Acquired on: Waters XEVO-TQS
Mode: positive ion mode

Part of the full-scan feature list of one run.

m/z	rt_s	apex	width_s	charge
832.975	570	1.1e8	16	-
831.311	570	1.1e8	16	-
833.103	570	1.1e8	15	-
833.295	570	1.1e8	16	-
833.551	570	1.1e8	16	-
833.167	570	1.0e8	16	-
833.743	570	1.0e8	15	-
833.231	570	1.0e8	15	-
833.679	570	1.0e8	16	-
833.423	570	1.0e8	16	-
833.039	570	1.0e8	16	-
833.487	570	1.0e8	15	-
833.935	570	9.8e7	15	-
833.807	570	9.5e7	17	-
833.871	570	9.5e7	17	-
833.999	570	9.0e7	16	-
831.247	570	8.3e7	15	-
834.191	570	7.6e7	15	-
834.127	570	7.3e7	17	-
834.255	570	6.8e7	15	-
834.447	570	6.1e7	15	-
834.511	570	6.0e7	15	-
834.319	570	6.0e7	17	-
834.767	570	5.8e7	16	-
834.703	570	5.8e7	16	-
834.831	570	5.7e7	15	-
831.182	570	5.7e7	16	-
834.959	570	4.9e7	16	-
835.023	570	4.6e7	15	-
835.279	570	4.1e7	15	-
835.087	570	4.1e7	15	-
835.215	570	3.7e7	16	-
835.471	570	3.1e7	16	-
835.407	570	3.1e7	16	-
835.791	570	2.8e7	16	-
831.055	570	1.6e7	8	-
178.714	570	1.4e7	11	-
834.063	572	8.6e7	15	-
834.639	572	5.9e7	15	-
834.575	572	5.4e7	16	-
834.895	572	5.3e7	16	-
831.119	572	3.8e7	15	-
835.343	572	3.3e7	15	-
836.303	572	1.5e7	7	-
833.615	573	1.0e8	16	-
835.919	573	2.6e7	15	-
542.135	573	1.9e7	28	-
836.175	573	1.9e7	12	-
542.071	573	1.7e7	24	-
835.727	574	2.9e7	14	-
835.855	574	2.5e7	19	-
542.263	574	1.8e7	16	-
542.327	574	1.6e7	20	-
542.391	574	1.6e7	17	-
542.007	574	1.6e7	15	-
542.455	574	1.5e7	8	-
541.879	574	1.4e7	13	-
542.199	575	1.8e7	20	-
541.815	575	1.5e7	5	-
571.258	579	1.9e7	21	-
570.938	579	1.7e7	25	-
570.618	580	2.4e7	43	-
571.194	580	1.7e7	20	-
570.106	581	3.7e7	34	-
570.170	581	3.6e7	30	-
569.722	581	1.9e7	22	-
570.362	582	3.4e7	31	-
570.042	582	3.4e7	31	-
569.978	582	3.1e7	30	-
570.682	582	2.2e7	33	-
569.786	582	2.2e7	31	-
570.810	582	1.9e7	18	-
571.322	582	1.6e7	22	-
570.298	583	3.5e7	38	-
570.426	583	3.3e7	30	-
570.490	583	3.2e7	30	-
569.914	583	3.2e7	31	-
570.554	583	3.1e7	30	-
571.002	583	2.0e7	20	-
571.130	583	1.9e7	24	-
571.066	583	1.9e7	24	-
571.450	583	1.7e7	18	-
570.874	583	1.6e7	22	-
571.386	583	1.6e7	18	-
570.234	584	3.6e7	31	-
569.850	584	3.2e7	30	-
750.408	584	1.4e7	31	-
570.746	585	2.1e7	23	-
571.578	585	1.3e7	12	-
268.257	594	1.5e7	6	-
402.028	596	1.4e7	11	-
687.299	597	1.3e7	29	-
687.811	601	1.3e7	7	-
798.732	604	1.3e7	8	-
687.619	605	1.3e7	7	-
612.413	606	1.7e7	160	-
91.027	610	1.4e7	10	-
687.235	613	1.5e7	63	-
683.139	618	1.4e7	50	-
570.554	618	1.3e7	12	-
388.523	623	1.3e7	7	-
460.081	623	1.3e7	13	-
834.447	624	1.3e7	5	-
609.213	630	2.2e7	221	-
612.733	631	1.6e7	96	-
91.091	631	1.3e7	7	-
401.772	632	1.5e7	20	-
326.502	632	1.5e7	24	-
569.850	632	1.3e7	10	-
612.925	633	1.7e7	87	-
612.157	634	2.5e7	197	-
612.797	635	1.6e7	132	-
90.835	636	1.3e7	7	-
613.053	636	1.3e7	5	-
459.889	636	1.3e7	11	-
687.299	637	1.4e7	13	-
305.636	637	1.3e7	31	-
460.081	638	1.3e7	13	-
460.017	638	1.3e7	7	-
90.963	639	1.4e7	14	-
612.989	641	1.4e7	57	-
612.669	642	1.5e7	113	-
536.759	643	1.7e7	175	-
612.221	645	2.2e7	212	-
612.477	645	1.6e7	117	-
612.605	645	1.6e7	91	-
750.920	645	1.5e7	18	-
612.349	646	2.0e7	181	-
331.431	646	1.5e7	26	-
612.541	647	1.6e7	111	-
536.695	648	1.8e7	182	-
536.311	649	1.8e7	177	-
460.209	649	1.4e7	11	-
90.899	649	1.3e7	26	-
459.889	650	1.4e7	48	-
750.536	650	1.3e7	23	-
536.439	651	1.7e7	151	-
91.155	651	1.6e7	14	-
612.861	651	1.6e7	96	-
91.091	651	1.4e7	19	-
536.951	653	1.7e7	158	-
761.033	653	1.3e7	6	-
267.745	658	1.4e7	12	-
90.899	659	1.5e7	12	-
460.017	660	1.4e7	12	-
325.734	661	1.4e7	4	-
570.490	661	1.3e7	15	-
750.920	663	1.5e7	83	-
387.627	663	1.3e7	14	-
537.079	664	1.5e7	130	-
536.183	665	2.3e7	185	-
569.850	666	1.3e7	14	-
537.015	667	1.7e7	131	-
570.554	667	1.3e7	15	-
326.502	668	1.4e7	69	-
709.829	668	1.3e7	8	-
834.127	669	1.5e7	14	-
91.027	669	1.3e7	20	-
536.887	672	1.8e7	176	-
536.567	672	1.7e7	147	-
460.337	672	1.3e7	19	-
402.412	673	1.4e7	50	-
91.155	673	1.3e7	33	-
760.969	673	1.3e7	5	-
536.375	675	1.8e7	161	-
90.963	675	1.6e7	84	-
535.287	675	1.6e7	88	-
535.351	676	2.2e7	290	-
751.048	676	1.3e7	25	-
537.911	676	1.3e7	12	-
612.285	678	1.9e7	221	-
536.631	678	1.8e7	175	-
460.081	678	1.4e7	41	-
570.490	678	1.3e7	78	-
537.655	679	1.3e7	6	-
90.835	679	1.3e7	12	-
760.521	683	1.5e7	14	-
536.823	686	1.7e7	165	-
537.207	686	1.3e7	18	-
612.989	687	1.3e7	10	-
91.091	688	1.4e7	67	-
460.145	688	1.3e7	94	-
537.975	690	1.3e7	6	-
536.247	691	1.9e7	202	-
612.605	691	1.3e7	33	-
834.063	692	1.3e7	34	-
760.777	693	1.3e7	21	-
536.503	695	1.7e7	167	-
537.783	699	1.4e7	81	-
362.665	699	1.3e7	25	-
612.925	700	1.4e7	17	-
305.636	700	1.3e7	16	-
459.889	701	1.4e7	11	-
460.337	701	1.4e7	18	-
460.273	702	1.4e7	87	-
760.585	702	1.3e7	8	-
267.745	703	1.4e7	75	-
460.401	705	1.3e7	31	-
537.591	711	1.3e7	7	-
569.914	713	1.3e7	30	-
